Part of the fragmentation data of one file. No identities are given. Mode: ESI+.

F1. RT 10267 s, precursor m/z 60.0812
strong (>30%): 43.0180 44.0499 45.0581
medium (5-30%): 42.0343 60.0811
weak (<5%): 43.0409 44.2920 44.3260 49.9867

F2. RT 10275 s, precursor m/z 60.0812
strong (>30%): 44.0501
medium (5-30%): 42.0340 43.0180 45.0581 60.0806
weak (<5%): 40.9870 42.0547 43.9847 44.1810

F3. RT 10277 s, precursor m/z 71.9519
strong (>30%): 44.0499 57.0572 71.9512
medium (5-30%): 42.0351 44.0129 55.0538 55.9339 55.9573 56.0482
weak (<5%): 57.0863

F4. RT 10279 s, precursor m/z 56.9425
strong (>30%): 56.9415
weak (<5%): 41.0385

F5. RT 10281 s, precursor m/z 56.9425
strong (>30%): 55.9346 56.9422
medium (5-30%): 56.9651
weak (<5%): 55.9644 57.0552 57.0681

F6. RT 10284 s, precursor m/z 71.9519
strong (>30%): 55.0549 55.9351 56.0506 57.0578 71.9519
medium (5-30%): 42.0339 43.0455 44.0498 53.0381
weak (<5%): 40.1712

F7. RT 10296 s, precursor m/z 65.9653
strong (>30%): 65.9651
medium (5-30%): 56.9638

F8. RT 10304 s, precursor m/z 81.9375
strong (>30%): 40.9873 54.9471 65.0391 67.0414

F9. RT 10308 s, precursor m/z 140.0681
strong (>30%): 51.9410 54.9466 83.9295 96.0783
medium (5-30%): 68.9433 93.0503 95.9726 108.9618 120.9367 122.9465

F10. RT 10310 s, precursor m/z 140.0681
strong (>30%): 54.9475 83.9303 96.0780
medium (5-30%): 57.9329 67.9344 74.0956 81.0557 84.9352 95.9724 140.0666

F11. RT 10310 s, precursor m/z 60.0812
strong (>30%): 44.0501 45.0575
medium (5-30%): 43.0186 43.0362 44.0136
weak (<5%): 45.1716 49.9882 60.0800

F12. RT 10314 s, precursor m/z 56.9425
strong (>30%): 56.9418
medium (5-30%): 42.0335

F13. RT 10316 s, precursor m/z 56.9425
strong (>30%): 56.9425
weak (<5%): 41.0378 42.0317

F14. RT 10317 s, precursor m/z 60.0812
strong (>30%): 44.0500
medium (5-30%): 42.0346 43.0184 45.0575 60.0812
weak (<5%): 43.9550 45.2647 54.1929

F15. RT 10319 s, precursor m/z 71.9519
strong (>30%): 42.0341 57.0576 71.9525
medium (5-30%): 44.0127 44.0504 55.0537 56.0498 70.0644
weak (<5%): 42.5914 55.9337

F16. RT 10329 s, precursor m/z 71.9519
strong (>30%): 55.0550 55.9352 56.0493 57.0582 71.9527
medium (5-30%): 41.0389 42.0334 43.9511 44.0491 70.0653

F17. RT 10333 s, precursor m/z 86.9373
strong (>30%): 40.9708 44.0509 53.9392 55.9343 56.0493 57.0571 69.0687 70.9413
medium (5-30%): 69.9327 70.0659

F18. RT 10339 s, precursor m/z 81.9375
strong (>30%): 41.0383 55.9348 79.0534
medium (5-30%): 40.9868

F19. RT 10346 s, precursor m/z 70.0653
strong (>30%): 70.0650
medium (5-30%): 43.0555 53.0395
weak (<5%): 43.0745

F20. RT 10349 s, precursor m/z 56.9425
strong (>30%): 56.9422
weak (<5%): 42.0346

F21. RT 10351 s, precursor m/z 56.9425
strong (>30%): 56.9422
medium (5-30%): 42.0337

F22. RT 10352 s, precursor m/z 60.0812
strong (>30%): 43.0183 44.0500 45.0581
medium (5-30%): 42.0334 60.0816
weak (<5%): 42.0724 44.2807 45.1018 45.2888 50.2596

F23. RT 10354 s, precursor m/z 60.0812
strong (>30%): 43.0187 44.0499 45.0578
medium (5-30%): 42.0348 49.9869 60.0811
weak (<5%): 43.1639 44.0978 44.5010 44.9894

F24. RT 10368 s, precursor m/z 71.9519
strong (>30%): 42.0344 55.9570 57.0574 71.9519
medium (5-30%): 44.0500 55.0537 55.9342 56.0504 70.0633
weak (<5%): 42.5480

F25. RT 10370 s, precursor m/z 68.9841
strong (>30%): 42.0347
medium (5-30%): 40.4938 41.0251 41.0399

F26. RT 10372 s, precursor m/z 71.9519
strong (>30%): 42.0341 44.0499 55.0546 56.0493 57.0576 71.9518
medium (5-30%): 55.9347 55.9562 57.2236 70.0666

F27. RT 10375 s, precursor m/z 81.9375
strong (>30%): 40.9886 55.0532 67.0427

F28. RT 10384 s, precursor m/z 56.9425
strong (>30%): 56.9421
medium (5-30%): 50.8059

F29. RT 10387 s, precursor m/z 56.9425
strong (>30%): 56.9417
weak (<5%): 41.0376

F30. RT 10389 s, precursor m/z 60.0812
strong (>30%): 43.0185 44.0500 45.0580 60.0816
medium (5-30%): 42.0354 43.0295
weak (<5%): 44.5520 49.9887

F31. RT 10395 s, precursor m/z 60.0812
strong (>30%): 44.0502 45.0580
medium (5-30%): 42.0342 43.0182 60.0811
weak (<5%): 42.9582 44.0750

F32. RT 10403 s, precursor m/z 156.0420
strong (>30%): 56.9420 68.9349 82.9612 86.9438 94.0641 112.0763 114.0447 123.8932
medium (5-30%): 110.0922 127.9806

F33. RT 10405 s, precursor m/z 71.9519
strong (>30%): 44.0505 55.9344 57.0577 71.9518
medium (5-30%): 42.0347 43.0183 55.0546 55.9574 56.0489 70.0654

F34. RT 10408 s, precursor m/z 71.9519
strong (>30%): 42.0342 55.0541 55.9347 56.0502 57.0569 71.9521
medium (5-30%): 40.2219 44.0500 53.0381 55.9563

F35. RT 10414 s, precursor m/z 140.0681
strong (>30%): 54.9475 96.0782
medium (5-30%): 57.9341 81.0524 83.9305 95.9752 98.9375 108.9597 121.9522 133.0309

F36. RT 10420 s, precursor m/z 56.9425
strong (>30%): 55.9348
medium (5-30%): 56.9421 56.9650
weak (<5%): 56.0491 57.0681

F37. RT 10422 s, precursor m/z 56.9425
strong (>30%): 55.9348
medium (5-30%): 56.9423 56.9651
weak (<5%): 56.0494

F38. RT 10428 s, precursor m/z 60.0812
strong (>30%): 44.0501 45.0577
medium (5-30%): 42.0348
weak (<5%): 43.0184 45.1871 49.9880

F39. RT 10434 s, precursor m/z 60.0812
strong (>30%): 44.0502 45.0578
medium (5-30%): 42.0338 43.0182 60.0809
weak (<5%): 44.3954 45.6274

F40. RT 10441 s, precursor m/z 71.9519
strong (>30%): 44.0502 55.0548 55.9343 56.0499 57.0579 71.9524
medium (5-30%): 42.0343
weak (<5%): 44.0765 55.0862 56.7114

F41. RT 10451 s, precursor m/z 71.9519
strong (>30%): 55.9342 56.0487 57.0575 71.9514
medium (5-30%): 42.0332 44.0494 55.0530 55.3532 55.9569
weak (<5%): 42.3500

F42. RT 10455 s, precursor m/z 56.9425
strong (>30%): 56.9423
medium (5-30%): 41.0257

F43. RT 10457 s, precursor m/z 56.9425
strong (>30%): 56.9422
weak (<5%): 42.0349

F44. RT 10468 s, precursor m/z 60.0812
strong (>30%): 44.0497 45.0574
medium (5-30%): 42.0342 43.0184 60.0807
weak (<5%): 44.1855 45.0823

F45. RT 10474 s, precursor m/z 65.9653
strong (>30%): 65.9651
medium (5-30%): 56.9641
weak (<5%): 56.9997

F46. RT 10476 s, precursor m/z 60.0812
strong (>30%): 44.0499
medium (5-30%): 43.0177 45.0581 60.0810
weak (<5%): 42.0332 49.9877

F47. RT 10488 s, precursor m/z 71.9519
strong (>30%): 42.0340 55.0547 55.9567 56.0496 57.0579 71.9523
medium (5-30%): 55.9340 70.0639
weak (<5%): 40.4132 44.0125

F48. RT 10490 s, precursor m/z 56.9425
strong (>30%): 56.9422
medium (5-30%): 42.0340

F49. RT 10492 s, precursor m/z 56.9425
strong (>30%): 56.9413
weak (<5%): 55.0394

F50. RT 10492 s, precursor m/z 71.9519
strong (>30%): 42.0338 44.0500 55.0545 56.0502 57.0576 71.9511
medium (5-30%): 43.4519 45.0345 55.9543 55.9817

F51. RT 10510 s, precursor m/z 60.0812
strong (>30%): 44.0499
medium (5-30%): 42.0339 43.0180 45.0576 60.0810
weak (<5%): 44.0134 44.1425 48.7841

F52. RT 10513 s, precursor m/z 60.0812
strong (>30%): 44.0497 45.0574
medium (5-30%): 43.0178 60.0808
weak (<5%): 42.0347 44.2045 44.4240

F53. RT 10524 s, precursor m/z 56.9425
strong (>30%): 56.9423
medium (5-30%): 42.0336
weak (<5%): 41.0254

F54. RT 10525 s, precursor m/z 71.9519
strong (>30%): 42.0338 57.0578 71.9517
medium (5-30%): 43.0550 44.0489 53.0386 55.0550 55.9344 56.0488
weak (<5%): 40.2506

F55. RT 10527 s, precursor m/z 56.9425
strong (>30%): 56.9423
medium (5-30%): 42.0341

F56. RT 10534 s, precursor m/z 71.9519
strong (>30%): 57.0582 71.9519
medium (5-30%): 42.0340 55.0554 55.9352 55.9566 56.0491
weak (<5%): 44.0142 44.0493 57.0058

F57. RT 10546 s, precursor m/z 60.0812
strong (>30%): 44.0502
medium (5-30%): 42.0337 43.0183 45.0575 60.0813
weak (<5%): 44.0120

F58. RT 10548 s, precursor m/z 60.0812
strong (>30%): 44.0500
medium (5-30%): 43.0188 45.0576 60.0811
weak (<5%): 42.0333 44.0129

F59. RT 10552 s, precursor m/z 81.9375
strong (>30%): 40.9873 49.9454 67.0398

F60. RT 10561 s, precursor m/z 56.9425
strong (>30%): 55.9345 56.9421 56.9644

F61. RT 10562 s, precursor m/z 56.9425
strong (>30%): 56.9418
medium (5-30%): 42.0336

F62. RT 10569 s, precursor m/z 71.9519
strong (>30%): 42.0342 55.0551 55.9346 56.0497 57.0576 71.9517
medium (5-30%): 43.9511 44.0495 44.0614 55.9573

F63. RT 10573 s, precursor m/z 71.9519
strong (>30%): 42.0348 44.0504 55.0538 55.9344 56.0490 57.0569 71.9512
medium (5-30%): 42.5663
weak (<5%): 42.1697 57.3281

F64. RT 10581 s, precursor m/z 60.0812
strong (>30%): 44.0498 45.0584
medium (5-30%): 42.0336 43.0184 60.0804

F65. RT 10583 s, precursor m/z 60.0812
strong (>30%): 44.0498
medium (5-30%): 43.0183 44.1403 45.0575 60.0808
weak (<5%): 42.0313 44.0132 44.0736 44.1185 44.2202

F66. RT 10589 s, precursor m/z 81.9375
strong (>30%): 40.9871 53.0297 54.0335
medium (5-30%): 41.0266
weak (<5%): 54.0657

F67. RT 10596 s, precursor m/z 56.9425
strong (>30%): 56.9419
weak (<5%): 42.9551

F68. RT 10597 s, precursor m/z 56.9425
strong (>30%): 56.9419
weak (<5%): 42.0326

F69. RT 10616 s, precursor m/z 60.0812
strong (>30%): 43.0179 44.0503 45.0584
medium (5-30%): 60.0818
weak (<5%): 42.0354 44.0793 44.2851

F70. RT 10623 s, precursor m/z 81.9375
strong (>30%): 40.9877 49.9873 53.0393 53.9377 55.0541 67.9524
medium (5-30%): 40.0252 67.0482
weak (<5%): 50.0160 55.0837

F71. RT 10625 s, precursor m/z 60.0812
strong (>30%): 43.0183 44.0502 45.0575
medium (5-30%): 42.0351 60.0803
weak (<5%): 43.1903 44.3324 44.5437 44.9821

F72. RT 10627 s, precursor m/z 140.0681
strong (>30%): 54.9475 83.9305 96.0779
medium (5-30%): 60.9874 67.9347 68.9436 70.9428 95.9737 121.9534 140.0670

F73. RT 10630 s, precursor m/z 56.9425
strong (>30%): 56.9421
medium (5-30%): 42.0337

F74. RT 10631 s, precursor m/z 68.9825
strong (>30%): 40.9869 42.0342
medium (5-30%): 41.0394 65.9652
weak (<5%): 42.0566

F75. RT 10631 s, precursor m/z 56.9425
strong (>30%): 55.9345
medium (5-30%): 56.0499 56.9417 56.9646
weak (<5%): 55.9812

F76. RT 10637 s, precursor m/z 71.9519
strong (>30%): 42.0340 55.9575 56.0490 57.0582 71.9515
medium (5-30%): 44.0501 55.9344
weak (<5%): 42.0619 42.3216

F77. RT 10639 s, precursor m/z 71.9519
strong (>30%): 42.0337 44.0501 55.0542 56.0496 57.0583 71.9519
medium (5-30%): 53.0387 55.9347 55.9576 70.0663

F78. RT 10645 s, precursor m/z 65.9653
strong (>30%): 65.9657
medium (5-30%): 56.9644

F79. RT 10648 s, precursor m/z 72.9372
strong (>30%): 55.9345 72.9370
medium (5-30%): 44.9919
weak (<5%): 42.0337 56.0481

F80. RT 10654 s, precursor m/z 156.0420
strong (>30%): 52.9396 56.0503 63.9277 68.9356 78.9844 85.9432 86.9487 112.0528
medium (5-30%): 120.0775 123.8875

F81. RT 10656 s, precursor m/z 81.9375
strong (>30%): 40.9871 52.0268 53.9393 54.0336 67.0413
medium (5-30%): 55.9342 81.9346
weak (<5%): 53.9671

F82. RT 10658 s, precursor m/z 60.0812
strong (>30%): 44.0501 45.0579
medium (5-30%): 42.0351 43.0184 60.0806

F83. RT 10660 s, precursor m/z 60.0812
strong (>30%): 44.0501
medium (5-30%): 43.0173 43.0370 60.0820
weak (<5%): 42.0343 44.0124 44.0799 45.0581

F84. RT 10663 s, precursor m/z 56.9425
strong (>30%): 56.9420
weak (<5%): 55.0193

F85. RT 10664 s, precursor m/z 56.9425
strong (>30%): 55.9347 56.9652
medium (5-30%): 56.9420

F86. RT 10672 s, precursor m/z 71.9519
strong (>30%): 42.0340 55.0540 57.0568 71.9519
medium (5-30%): 44.0494 53.0385 55.9351 55.9560 56.0498 70.0609

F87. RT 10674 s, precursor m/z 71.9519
strong (>30%): 42.0340 55.9347 56.0501 57.0572 71.9518
medium (5-30%): 44.0495 55.0556
weak (<5%): 40.0125 40.2307 57.1151

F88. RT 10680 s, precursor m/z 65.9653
strong (>30%): 65.9644
medium (5-30%): 51.9423

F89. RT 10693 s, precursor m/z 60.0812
strong (>30%): 44.0500 45.0577
medium (5-30%): 43.0186 60.0803
weak (<5%): 42.0338 43.1811 44.0706

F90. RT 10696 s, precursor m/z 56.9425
strong (>30%): 56.9417
weak (<5%): 42.0327

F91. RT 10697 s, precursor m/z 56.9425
strong (>30%): 56.9412
weak (<5%): 42.0340

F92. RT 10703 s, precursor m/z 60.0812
strong (>30%): 44.0500 45.0572 60.0813
medium (5-30%): 42.0329 43.0178 49.9868
weak (<5%): 44.0757 44.1532 44.2676 50.0010

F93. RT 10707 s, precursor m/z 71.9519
strong (>30%): 42.0341 44.0498 55.0542 55.9349 56.0496 57.0576 71.9514
medium (5-30%): 40.0321 55.0200
weak (<5%): 55.1929

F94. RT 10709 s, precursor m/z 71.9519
strong (>30%): 42.0347 55.0542 55.9576 56.0489 57.0583 71.9519
medium (5-30%): 43.9521 44.0493
weak (<5%): 55.9351 57.0865

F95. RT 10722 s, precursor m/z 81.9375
strong (>30%): 41.0384 67.0410
medium (5-30%): 56.9656

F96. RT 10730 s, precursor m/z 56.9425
strong (>30%): 55.9344
medium (5-30%): 55.9560 56.9415 56.9652
weak (<5%): 56.0496

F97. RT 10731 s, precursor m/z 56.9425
strong (>30%): 56.9422
weak (<5%): 41.0377 42.0327

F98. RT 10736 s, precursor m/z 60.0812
strong (>30%): 43.0174 44.0501 45.0576
medium (5-30%): 42.0340 43.0297 60.0811
weak (<5%): 40.9867 44.2249

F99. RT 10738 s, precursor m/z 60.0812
strong (>30%): 42.0341 43.0183 44.0501 60.0802
medium (5-30%): 45.0573 49.9889
weak (<5%): 43.0436 44.1925 45.1759

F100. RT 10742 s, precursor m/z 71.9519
strong (>30%): 42.0344 44.0499 55.0546 56.0497 57.0578 71.9514
medium (5-30%): 55.9318 55.9554
weak (<5%): 44.0746 57.4179

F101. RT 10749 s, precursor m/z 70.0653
strong (>30%): 70.0655
medium (5-30%): 43.0537

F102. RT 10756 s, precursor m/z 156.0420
strong (>30%): 44.0493 51.9398 55.9341 67.9346 68.9320 98.0338 123.8894 124.9413 141.0789
medium (5-30%): 72.9354

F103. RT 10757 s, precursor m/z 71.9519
strong (>30%): 42.0340 57.0570 71.9508
medium (5-30%): 44.0492 53.0383 55.0546 55.9341 55.9574 56.0493 70.0637

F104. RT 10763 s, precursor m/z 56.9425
strong (>30%): 56.9418
medium (5-30%): 42.0349

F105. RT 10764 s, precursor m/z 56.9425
strong (>30%): 55.9345 56.9418 56.9647
weak (<5%): 56.0481

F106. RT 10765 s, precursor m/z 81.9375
strong (>30%): 40.9866 53.0386 67.0405
weak (<5%): 41.0376 53.0663

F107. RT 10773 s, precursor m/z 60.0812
strong (>30%): 43.0183 44.0500 45.0574
medium (5-30%): 42.0351
weak (<5%): 43.2268 44.2932 44.3539 44.4738 44.6604 60.0792

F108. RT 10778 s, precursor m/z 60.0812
strong (>30%): 44.0500
medium (5-30%): 42.0350 43.0180 45.0583 60.0818
weak (<5%): 45.0198

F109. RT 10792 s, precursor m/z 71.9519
strong (>30%): 42.0343 44.0492 53.9396 55.9342 56.0497 57.0581 71.9527
medium (5-30%): 55.0533 55.9570 70.0635

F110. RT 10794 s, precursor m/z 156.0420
strong (>30%): 56.9415 57.0702 74.9338 78.0409 99.0417 112.0531 138.0902
medium (5-30%): 68.9349 84.0499 110.0934

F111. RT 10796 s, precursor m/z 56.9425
strong (>30%): 56.9425
medium (5-30%): 42.0344

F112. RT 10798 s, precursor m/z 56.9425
strong (>30%): 55.9346
medium (5-30%): 56.9427 56.9650
weak (<5%): 57.0369

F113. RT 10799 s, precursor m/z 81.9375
strong (>30%): 41.0399 54.0419 55.0404 55.9360 65.0372 81.9377
medium (5-30%): 54.0625

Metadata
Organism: Homo sapiens
Acquired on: 6545 Q-TOF LC/MS
Dose: 10 uL injection
Study: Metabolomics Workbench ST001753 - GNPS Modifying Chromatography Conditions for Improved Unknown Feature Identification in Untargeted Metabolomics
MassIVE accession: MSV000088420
